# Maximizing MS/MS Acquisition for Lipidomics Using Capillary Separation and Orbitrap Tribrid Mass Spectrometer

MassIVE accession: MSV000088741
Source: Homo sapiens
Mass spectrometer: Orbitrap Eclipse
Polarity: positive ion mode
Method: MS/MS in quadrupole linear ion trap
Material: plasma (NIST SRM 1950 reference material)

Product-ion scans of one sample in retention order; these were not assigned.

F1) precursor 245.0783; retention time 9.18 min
# main peaks, >15%
54.9160,80.9740,83.0760,84.0731,99.0620,102.0820,113.0250,126.0600,144.1201,145.0560,184.9450,202.0630,204.0300,227.1501

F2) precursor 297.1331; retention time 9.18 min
# main peaks, >15%
54.9260,57.0311,73.0080,80.9140,83.0380,90.9920,133.0430,161.0740,170.9290,224.8200,225.1221,226.9240,239.0591,297.1330

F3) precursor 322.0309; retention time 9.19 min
# main peaks, >15%
81.0290,99.0230,102.1330,123.1460,142.0001,143.0610,145.0690,154.9751,164.0000,193.0510,202.0720,216.0730,260.0830,302.0000

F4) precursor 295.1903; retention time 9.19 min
# other peaks, <15%
57.0580,81.0510,84.0641,99.0780,102.1200,131.0421,143.0510,202.1270,216.0981
# main peaks, >15%
72.9911,91.0250,158.9810,225.0361,226.9670

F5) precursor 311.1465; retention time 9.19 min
# other peaks, <15%
81.0011,123.0470,175.0170,184.9300,226.9720,230.9321,242.9240,253.0580
# main peaks, >15%
73.0820,91.0380,135.0620,221.0990,224.9740,238.9621

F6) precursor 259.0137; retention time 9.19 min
# other peaks, <15%
99.0630,100.9781,118.9851,128.9070,143.0530,175.0460,217.0600,241.0880
# main peaks, >15%
80.9410,82.9921,140.8540,159.0650,191.1021,214.9380

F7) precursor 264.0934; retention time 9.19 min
# other peaks, <15%
57.9890,80.9800,83.0270,102.0640,123.1121,202.0860,206.0800,220.0820,220.9121,246.0810,247.0400
# main peaks, >15%
204.0500,222.0461,264.0970

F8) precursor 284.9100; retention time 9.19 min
# other peaks, <15%
82.9730,99.0080,123.0681,142.1351,143.0881,145.0580,148.9140,158.9600,267.0080,268.8851
# main peaks, >15%
80.9491,84.0900,91.0031,202.0820

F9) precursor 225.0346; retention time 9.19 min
# other peaks, <15%
57.0100,68.9161,79.0321,95.1180,99.0570,109.1310,116.9781,123.0900,147.0040,165.0000,197.0380,207.0740
# main peaks, >15%
54.9631,105.0971

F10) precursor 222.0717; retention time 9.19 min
# other peaks, <15%
74.0001,80.8740,87.0170,100.1270,165.9670,174.0540,202.0281
# main peaks, >15%
73.0061,91.0411,204.0621

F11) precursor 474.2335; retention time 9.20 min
# other peaks, <15%
81.0280,84.0380,99.0491,102.1240,176.0820,202.0180,203.0500,209.9561,242.1050,342.2241
# main peaks, >15%
123.1180,159.0370,216.1330,260.1030

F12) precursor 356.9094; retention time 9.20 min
# main peaks, >15%
73.0340,80.9871,90.9800,99.0161,102.1250,123.1421,143.0401,158.9650,184.1221,202.1910,216.1411,220.9310,250.1060,298.9350

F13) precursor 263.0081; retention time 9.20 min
# other peaks, <15%
109.1230,147.0470,164.9690,216.8931,245.0161
# main peaks, >15%
80.9370,82.8830,134.9680,145.0170,163.0250,164.0300,203.0090,205.0551,221.0981

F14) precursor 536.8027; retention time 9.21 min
# main peaks, >15%
80.9020,91.0221,148.9540,207.0650,216.8950,264.7030,281.0551,282.1301,282.9520,299.0070,300.0920,302.8020,342.8210,469.0350

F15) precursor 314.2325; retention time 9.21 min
# other peaks, <15%
56.9921,99.0920,99.9811,202.0760
# main peaks, >15%
54.9261,81.0061,85.0011,91.0370,92.0291,123.0820,148.9830,150.0120,216.0990,225.1350

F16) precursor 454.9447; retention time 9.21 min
# other peaks, <15%
387.0771
# main peaks, >15%
80.8840,82.9280,123.1141,135.0610,142.9530,203.0230,217.0110,220.9940,261.0630,270.8930,318.9730,328.9720,397.1580

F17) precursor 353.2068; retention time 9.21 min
# other peaks, <15%
99.0770,104.9811,145.0130,164.9890,293.0180,294.8870
# main peaks, >15%
80.8951,90.9560,123.1350,143.0910,158.9210,202.0480,217.0660,353.2040

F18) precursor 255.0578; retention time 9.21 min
# other peaks, <15%
68.9640,70.9720,83.0200,85.0170,95.0030,97.0630,98.9560,109.0940,111.0681,123.0600,138.9720,159.0820
# main peaks, >15%
56.8980,80.9341

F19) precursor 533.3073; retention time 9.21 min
# other peaks, <15%
84.0981,197.0820
# main peaks, >15%
90.9990,123.0550,148.9510,166.9700,184.1740,202.0080,221.0231,225.0000,239.0260,299.0551,355.1490,369.0410

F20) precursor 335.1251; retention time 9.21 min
# other peaks, <15%
102.0860,123.0540,198.9310,203.1261,277.0070,317.1420
# main peaks, >15%
80.9441,82.9310,90.9560,121.0831,148.9361,202.1410,217.0520,241.0440

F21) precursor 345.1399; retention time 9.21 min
# other peaks, <15%
102.1220,123.1220,188.9330,196.9590,201.0190,203.0811,217.0530,286.7790,287.1310,327.0750
# main peaks, >15%
80.9271,82.9470,204.0811,221.9800

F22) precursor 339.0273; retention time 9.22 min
# other peaks, <15%
142.9290
# main peaks, >15%
80.9761,82.9410,90.8691,104.9410,123.0630,135.0050,145.0020,158.9560,172.9780,203.0271,220.9750,222.9220,270.8600

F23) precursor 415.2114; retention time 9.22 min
# other peaks, <15%
72.9871,80.9480,123.0541,209.0420,220.9790,223.1400,255.1741,278.8490,289.0521,357.0460
# main peaks, >15%
91.0301,119.0571,142.8810,344.9260

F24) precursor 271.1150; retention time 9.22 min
# other peaks, <15%
56.9530,87.9610,116.9911,202.0681,203.0390,211.0840,213.1460
# main peaks, >15%
81.0141,82.9760,104.9700,123.1470,134.9601,144.9890,253.1340

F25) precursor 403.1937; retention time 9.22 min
# main peaks, >15%
80.9431,99.0630,100.0660,123.1051,171.0760,202.0990,221.0311,222.0681,225.0670,225.9840,239.0730,240.0410,296.0300,300.0351

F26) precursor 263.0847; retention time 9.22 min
# other peaks, <15%
64.9881,122.9921,146.8230,147.1480,162.9680,164.0740,164.9220,245.2190
# main peaks, >15%
80.9281,82.9191,135.0670,144.9910,203.0500,221.1151

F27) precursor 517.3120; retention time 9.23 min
# other peaks, <15%
168.1220,202.2000,328.1820
# main peaks, >15%
102.1080,123.0360,181.0820,200.1351,221.1220,239.0130,257.1360,302.2600,384.2841,449.3710,470.2751

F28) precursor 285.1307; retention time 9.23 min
# other peaks, <15%
56.9221,83.0180,99.0100,123.0971,141.9740,143.0390,143.9301,144.9731,148.9601,158.9690,202.0600
# main peaks, >15%
81.0041,84.0950,90.9420

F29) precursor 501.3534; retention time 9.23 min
# other peaks, <15%
59.0141,356.3320,449.2381,455.0451,471.2240
# main peaks, >15%
102.0260,122.9810,184.0700,200.1740,202.9850,256.9990,302.2230,401.1660,443.2291

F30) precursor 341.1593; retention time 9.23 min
# other peaks, <15%
54.9740,82.9601,145.0150,160.8750
# main peaks, >15%
73.0390,80.8860,91.0061,99.0311,123.1141,146.8880,164.8940,204.9770,272.9460,324.9961

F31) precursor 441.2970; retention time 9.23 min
# other peaks, <15%
83.9280,118.9390,135.0200,143.0430
# main peaks, >15%
80.9951,99.0670,102.0360,123.1520,140.1160,184.1061,202.1410,315.0691,341.1730,352.1000

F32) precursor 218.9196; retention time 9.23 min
# other peaks, <15%
90.9700,159.0411,164.9711,176.9790,201.0850
# main peaks, >15%
77.0171,95.0191,105.0031,141.0011

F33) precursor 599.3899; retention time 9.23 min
# other peaks, <15%
84.0161,202.0520,285.1451,302.2470,459.1841,467.3221
# main peaks, >15%
102.1070,123.0890,166.0811,184.0891,216.0560,298.1981,385.2860,499.3140

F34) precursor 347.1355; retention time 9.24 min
# main peaks, >15%
81.0411,82.9230,90.8801,102.1210,103.1041,123.0980,124.1300,142.9360,224.0450,230.9730,246.1691,247.2290,287.0050,289.0620

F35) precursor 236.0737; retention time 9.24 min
# other peaks, <15%
55.9730,58.9561,81.0000,104.1050,175.9780,193.9401,218.0390
# main peaks, >15%
56.9701,57.9690,95.0350,140.9900,179.0530,180.0680,219.0771

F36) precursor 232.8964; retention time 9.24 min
# main peaks, >15%
56.9491,58.9860,80.9380,83.0250,95.0320,96.8911,104.9700,150.9710,153.0271,173.1700,174.7890,176.9480,187.1730,215.0500

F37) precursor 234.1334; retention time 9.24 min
# other peaks, <15%
123.1360,128.9610,136.9021,175.9160,216.0830
# main peaks, >15%
44.9081,54.9750,81.0480,83.0410,84.1120,111.0520,155.0181,173.0730,217.1270

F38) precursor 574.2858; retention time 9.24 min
# other peaks, <15%
80.9040,82.9960,102.0900,124.1070,166.1420,202.1641,319.8660,386.1251,433.1290,433.4910
# main peaks, >15%
123.1141,159.0410,216.1060,360.1530

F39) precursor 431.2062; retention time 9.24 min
# other peaks, <15%
81.0280,117.0850,133.0120,209.0430,360.9481
# main peaks, >15%
90.9481,98.9731,119.0601,123.0920,135.1380,158.9171,216.1020,217.1591,226.9680

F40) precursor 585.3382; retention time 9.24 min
# other peaks, <15%
298.1970
# main peaks, >15%
84.0860,102.0601,123.0800,184.1770,202.1140,216.0970,284.1761,302.1760,324.2590,371.2430,385.1920,449.2541,485.2170

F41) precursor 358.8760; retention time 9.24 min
# other peaks, <15%
90.9750,96.8810,104.9411,123.1030,185.0160,270.0980,340.8900
# main peaks, >15%
80.8840,82.9310,98.9980,100.0620,222.9341,242.8720,300.9290

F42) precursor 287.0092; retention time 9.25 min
# other peaks, <15%
150.9740,158.8810
# main peaks, >15%
69.0551,80.8840,82.9061,90.9891,99.0181,111.1050,160.9460,167.0330,171.0820,188.9590,229.0101,268.9110

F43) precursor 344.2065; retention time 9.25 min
# other peaks, <15%
80.9850,86.0120,87.0060,91.0250,102.0730,159.0370,164.0101,202.0970,216.0940,226.0211,327.0811
# main peaks, >15%
123.1230,144.0880,203.0470

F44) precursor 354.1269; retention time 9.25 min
# other peaks, <15%
167.9620
# main peaks, >15%
58.9210,81.0110,82.9870,83.9840,90.9511,102.9660,123.0630,142.0181,160.0681,175.9521,200.1421,210.0450,253.0280

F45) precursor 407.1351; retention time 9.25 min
# main peaks, >15%
80.9950,90.9470,102.1040,135.0410,203.0800,227.0921,249.0420,270.9651,287.0840,289.0270,292.8400,339.0421,349.0790,388.9190

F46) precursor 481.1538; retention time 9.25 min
# main peaks, >15%
80.9970,90.9861,123.1200,134.9700,164.8810,216.8950,218.8180,249.0020,287.0020,289.0201,300.9860,306.9831,363.0840,421.0740

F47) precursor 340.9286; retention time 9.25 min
# other peaks, <15%
82.9250,123.0240,144.9340,165.0280,204.9060,244.9400
# main peaks, >15%
73.0160,80.8880,91.0100,99.0130,146.9130,222.8810,272.9540,325.0060

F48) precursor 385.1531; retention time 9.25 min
# main peaks, >15%
80.9391,102.1000,123.0380,135.0101,143.0430,148.9940,167.0561,191.0650,224.9740,227.0820,240.9560,254.9791,270.8711,299.0480

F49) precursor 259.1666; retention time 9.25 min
# main peaks, >15%
57.9800,80.9470,82.9570,100.9800,111.0320,123.1011,133.1050,142.9320,149.0531,158.9720,174.9790,191.0350,213.0450,215.1160

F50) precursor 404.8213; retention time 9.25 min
# main peaks, >15%
80.9580,82.8950,90.9341,102.0780,105.0020,123.0690,143.0081,202.1260,220.8381,224.9140,231.0730,268.8781,289.0650,346.7950

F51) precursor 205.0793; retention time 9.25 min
# other peaks, <15%
54.9591,86.0370,146.9850,148.0030,149.9860,165.9020,168.0871,189.0380
# main peaks, >15%
164.0121,164.9171

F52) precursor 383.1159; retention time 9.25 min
# other peaks, <15%
80.9230,82.9431,123.0720,126.0181,134.9250,188.9670,216.0430,245.0011,247.0470,266.9961,306.9570,365.0781
# main peaks, >15%
203.0470,241.9301

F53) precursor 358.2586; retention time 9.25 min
# other peaks, <15%
54.9320,81.0021,102.1180,123.0950,144.0370,225.0570,258.0950,269.1120
# main peaks, >15%
99.0301

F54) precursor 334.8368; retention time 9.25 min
# other peaks, <15%
90.9000,148.9491,198.7750,217.0101,218.9991
# main peaks, >15%
80.9901,82.9381,84.0871,102.0810,121.0300,184.1431,202.0760,241.0540,285.1700

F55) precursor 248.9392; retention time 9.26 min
# main peaks, >15%
56.9720,59.0100,80.9180,95.0881,107.0981,118.0960,119.0990,133.0540,147.0491,161.0121,189.1091,191.0291,193.0210,221.0100

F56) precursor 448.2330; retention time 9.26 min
# other peaks, <15%
91.0500,98.9721,117.0470,123.0201,129.0390,202.1021,208.9561,284.1490,361.8190
# main peaks, >15%
119.1010,135.0320,148.9590,149.9960,151.0350

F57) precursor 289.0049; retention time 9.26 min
# other peaks, <15%
82.9430,84.0780,99.0420,102.0950,145.0210,168.8820,186.9241,271.2130
# main peaks, >15%
80.9830,90.8870,123.0790,148.1230,166.0670,202.1420

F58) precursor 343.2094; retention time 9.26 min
# main peaks, >15%
80.9940,91.0041,99.0260,105.1100,123.0891,143.1310,145.0300,148.9070,163.0040,202.0790,203.0030,216.0880,220.0800,256.8900

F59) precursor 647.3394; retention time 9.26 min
# other peaks, <15%
195.1141,202.0400,215.8410,416.0721,440.4540,498.2390,505.2241,555.0770,600.3480
# main peaks, >15%
123.0580,216.1640,386.0851,433.2560,647.3370

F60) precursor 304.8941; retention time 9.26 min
# other peaks, <15%
80.9240,90.9790,102.0801,123.1111,143.1451,188.9860,202.0470,244.9430,246.9700,287.0420
# main peaks, >15%
163.9910
